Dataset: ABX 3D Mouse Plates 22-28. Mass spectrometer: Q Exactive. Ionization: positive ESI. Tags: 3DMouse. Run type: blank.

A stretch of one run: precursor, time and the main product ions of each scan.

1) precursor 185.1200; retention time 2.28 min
over 30%	84.960
5 to 30%	102.970, 143.996, 162.007, 163.115

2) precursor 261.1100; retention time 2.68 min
over 30%	261.110
5 to 30%	84.960, 256.885
up to 5%	52.896, 57.071, 150.890

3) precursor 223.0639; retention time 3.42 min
over 30%	84.960, 153.959, 155.975, 176.980, 177.956, 199.997, 223.064
5 to 30%	66.006, 137.964, 178.076, 200.973

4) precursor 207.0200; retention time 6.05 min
over 30%	115.964
5 to 30%	133.975, 165.991, 184.001
up to 5%	116.972, 156.990

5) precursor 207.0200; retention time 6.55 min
over 30%	115.964
5 to 30%	133.975, 165.991, 184.002
up to 5%	84.960, 116.972, 156.991

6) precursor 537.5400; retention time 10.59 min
over 30%	281.294, 282.278
5 to 30%	299.306, 393.718, 472.979

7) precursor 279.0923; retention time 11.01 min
over 30%	279.092
5 to 30%	149.024, 219.058, 238.294, 276.284

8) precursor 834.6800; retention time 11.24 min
over 30%	184.073
5 to 30%	86.097, 185.077, 186.079
up to 5%	158.841, 268.005, 322.012

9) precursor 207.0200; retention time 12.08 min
over 30%	115.964
5 to 30%	133.974, 156.991, 165.113, 184.002
up to 5%	116.972, 148.087, 165.991

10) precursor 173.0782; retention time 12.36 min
over 30%	173.078
up to 5%	96.882, 118.967, 132.080

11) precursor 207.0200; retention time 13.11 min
over 30%	115.964
5 to 30%	133.975, 165.113, 184.002
up to 5%	58.066, 83.060, 116.971, 148.087, 156.991, 165.992, 166.097

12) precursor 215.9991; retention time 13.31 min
over 30%	87.977, 173.989
up to 5%	70.005, 117.994

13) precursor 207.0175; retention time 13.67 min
over 30%	115.964
5 to 30%	133.975, 165.113, 184.002
up to 5%	116.972, 148.087, 156.991, 165.991, 166.097, 190.097

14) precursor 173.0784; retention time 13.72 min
over 30%	173.078
5 to 30%	132.081
up to 5%	61.010, 87.977, 118.967, 145.089, 155.191, 161.872

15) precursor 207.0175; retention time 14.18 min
over 30%	115.964
5 to 30%	124.087, 133.975, 148.087, 165.114, 165.991, 184.002, 190.097
up to 5%	58.066, 83.060, 107.061, 116.973, 149.060, 156.991, 166.097, 189.114
